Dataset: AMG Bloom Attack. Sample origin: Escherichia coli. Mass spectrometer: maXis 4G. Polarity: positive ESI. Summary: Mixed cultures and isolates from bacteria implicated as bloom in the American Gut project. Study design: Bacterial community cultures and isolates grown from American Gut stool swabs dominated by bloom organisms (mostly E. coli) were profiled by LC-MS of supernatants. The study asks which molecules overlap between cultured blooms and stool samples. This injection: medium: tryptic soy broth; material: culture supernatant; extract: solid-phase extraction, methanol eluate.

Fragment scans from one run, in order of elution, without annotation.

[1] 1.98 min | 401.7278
m/z | Rel. Int.
:-: | :-:
84.080 | 31
129.101 | 12
136.075 | 16
147.076 | 29
227.103 | 16
244.130 | 100
245.132 | 13
261.123 | 8
299.208 | 24
396.262 | 12

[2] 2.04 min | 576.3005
m/z | Rel. Int.
:-: | :-:
110.070 | 15
217.122 | 21
245.129 | 25
266.124 | 20
314.171 | 100
315.173 | 17
331.161 | 21
419.720 | 27
428.214 | 26
576.299 | 73

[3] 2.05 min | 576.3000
m/z | Rel. Int.
:-: | :-:
110.070 | 31
155.092 | 26
217.119 | 36
245.127 | 24
266.125 | 32
314.171 | 100
331.162 | 32
419.717 | 25
428.215 | 28
576.297 | 68

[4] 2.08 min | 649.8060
m/z | Rel. Int.
:-: | :-:
217.113 | 38
221.099 | 24
235.114 | 18
285.095 | 18
314.164 | 100
315.167 | 14
413.152 | 17
493.226 | 21
541.752 | 16
649.806 | 89

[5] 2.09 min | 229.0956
m/z | Rel. Int.
:-: | :-:
125.067 | 16
153.099 | 4
158.093 | 3
181.093 | 100
182.097 | 10
229.095 | 7

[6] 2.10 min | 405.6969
m/z | Rel. Int.
:-: | :-:
84.076 | 11
120.076 | 11
129.096 | 18
130.044 | 10
136.070 | 100
137.074 | 11
147.039 | 11
147.071 | 19
181.091 | 11
244.120 | 43

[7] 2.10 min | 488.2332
m/z | Rel. Int.
:-: | :-:
120.076 | 60
147.071 | 22
216.114 | 14
217.126 | 48
244.120 | 100
245.120 | 95
341.170 | 69
342.173 | 15
444.699 | 14
488.234 | 100

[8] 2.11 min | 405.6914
m/z | Rel. Int.
:-: | :-:
91.049 | 9
120.074 | 10
129.095 | 13
136.068 | 100
137.072 | 8
147.037 | 10
147.068 | 14
181.089 | 12
244.117 | 40
405.691 | 8

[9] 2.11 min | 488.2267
m/z | Rel. Int.
:-: | :-:
120.074 | 67
147.069 | 27
217.122 | 59
244.118 | 89
245.117 | 89
246.120 | 18
263.125 | 20
341.166 | 67
486.266 | 23
488.226 | 100

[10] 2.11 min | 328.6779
m/z | Rel. Int.
:-: | :-:
84.076 | 69
86.090 | 100
104.047 | 82
129.094 | 47
130.081 | 31
147.105 | 33
175.081 | 59
203.073 | 32
211.133 | 25
244.152 | 84

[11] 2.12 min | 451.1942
m/z | Rel. Int.
:-: | :-:
110.064 | 63
116.064 | 41
136.068 | 21
347.669 | 18
361.668 | 24
366.185 | 24
379.668 | 100
380.170 | 44
393.663 | 38
451.197 | 22

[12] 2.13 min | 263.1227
m/z | Rel. Int.
:-: | :-:
86.090 | 4
103.046 | 6
110.063 | 2
116.062 | 72
117.065 | 3
120.072 | 100
121.075 | 9
166.074 | 3
221.152 | 2
263.123 | 37

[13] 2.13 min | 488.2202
m/z | Rel. Int.
:-: | :-:
120.072 | 64
147.067 | 21
217.120 | 56
244.115 | 100
245.113 | 98
263.123 | 33
341.160 | 84
387.200 | 39
486.262 | 79
488.220 | 100

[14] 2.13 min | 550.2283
m/z | Rel. Int.
:-: | :-:
86.090 | 21
110.063 | 72
137.062 | 24
173.117 | 25
201.111 | 19
227.100 | 26
234.093 | 35
532.219 | 100
533.222 | 27
550.228 | 80

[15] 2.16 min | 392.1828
m/z | Rel. Int.
:-: | :-:
86.088 | 21
110.061 | 7
136.063 | 11
164.056 | 7
183.132 | 100
184.136 | 10
211.125 | 62
249.137 | 7
295.138 | 18
392.183 | 37

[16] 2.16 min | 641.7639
m/z | Rel. Int.
:-: | :-:
110.060 | 22
217.099 | 46
235.098 | 22
266.101 | 18
269.082 | 42
314.143 | 100
363.146 | 16
397.129 | 26
485.196 | 20
641.765 | 73

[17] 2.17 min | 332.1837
m/z | Rel. Int.
:-: | :-:
84.035 | 15
86.086 | 100
185.145 | 53
187.124 | 34
213.138 | 21
215.117 | 44
219.111 | 68
221.080 | 30
249.073 | 29
306.087 | 28

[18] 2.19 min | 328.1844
m/z | Rel. Int.
:-: | :-:
86.085 | 15
104.040 | 7
169.113 | 9
185.142 | 11
197.105 | 14
213.134 | 6
229.128 | 100
230.131 | 12
244.136 | 6
328.184 | 22

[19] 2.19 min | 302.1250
m/z | Rel. Int.
:-: | :-:
84.033 | 67
130.034 | 79
136.059 | 100
147.059 | 28
169.113 | 38
197.105 | 97
227.076 | 37
233.101 | 43
244.100 | 92
261.092 | 29

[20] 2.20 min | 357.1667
m/z | Rel. Int.
:-: | :-:
84.032 | 60
84.069 | 49
86.084 | 100
102.040 | 25
115.071 | 28
129.085 | 92
130.033 | 29
148.041 | 71
226.089 | 66
339.158 | 35

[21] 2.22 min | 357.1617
m/z | Rel. Int.
:-: | :-:
84.031 | 53
84.067 | 49
86.083 | 100
102.040 | 25
115.069 | 24
129.083 | 99
130.030 | 25
148.038 | 83
226.086 | 79
339.154 | 35

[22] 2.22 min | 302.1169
m/z | Rel. Int.
:-: | :-:
84.031 | 67
86.084 | 38
130.031 | 64
136.056 | 100
147.055 | 31
197.099 | 93
227.069 | 52
233.095 | 37
244.093 | 76
261.087 | 34

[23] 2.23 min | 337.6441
m/z | Rel. Int.
:-: | :-:
84.066 | 49
86.082 | 8
116.051 | 100
120.061 | 9
129.081 | 29
136.053 | 44
181.104 | 13
261.081 | 9
281.151 | 10
299.160 | 33

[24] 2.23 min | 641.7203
m/z | Rel. Int.
:-: | :-:
110.053 | 15
166.035 | 13
217.083 | 37
235.081 | 16
269.064 | 32
314.121 | 100
315.123 | 15
397.103 | 23
485.163 | 18
641.720 | 65

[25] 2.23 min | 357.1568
m/z | Rel. Int.
:-: | :-:
84.030 | 60
84.066 | 55
86.081 | 100
102.038 | 29
110.052 | 37
120.061 | 28
129.081 | 99
148.036 | 43
226.082 | 47
244.129 | 27

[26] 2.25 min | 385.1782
m/z | Rel. Int.
:-: | :-:
86.080 | 24
110.051 | 8
127.064 | 62
155.054 | 90
215.102 | 100
216.105 | 9
240.129 | 25
268.119 | 37
272.113 | 38
385.178 | 24

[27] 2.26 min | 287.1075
m/z | Rel. Int.
:-: | :-:
112.065 | 10
116.048 | 100
117.051 | 6
120.058 | 13
127.062 | 10
142.071 | 43
156.065 | 7
169.076 | 10
186.100 | 14
214.090 | 62

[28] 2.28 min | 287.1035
m/z | Rel. Int.
:-: | :-:
112.063 | 10
116.046 | 100
117.048 | 7
120.055 | 16
127.061 | 12
142.068 | 36
155.051 | 7
169.075 | 13
186.097 | 14
214.088 | 62

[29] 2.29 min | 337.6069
m/z | Rel. Int.
:-: | :-:
130.021 | 17
136.046 | 11
143.087 | 74
147.044 | 18
171.076 | 18
227.054 | 12
233.079 | 17
244.077 | 100
245.079 | 10
261.068 | 14

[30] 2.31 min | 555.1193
m/z | Rel. Int.
:-: | :-:
120.053 | 16
136.044 | 18
244.075 | 2
245.057 | 100
246.061 | 12
283.080 | 9
311.067 | 4
408.084 | 2
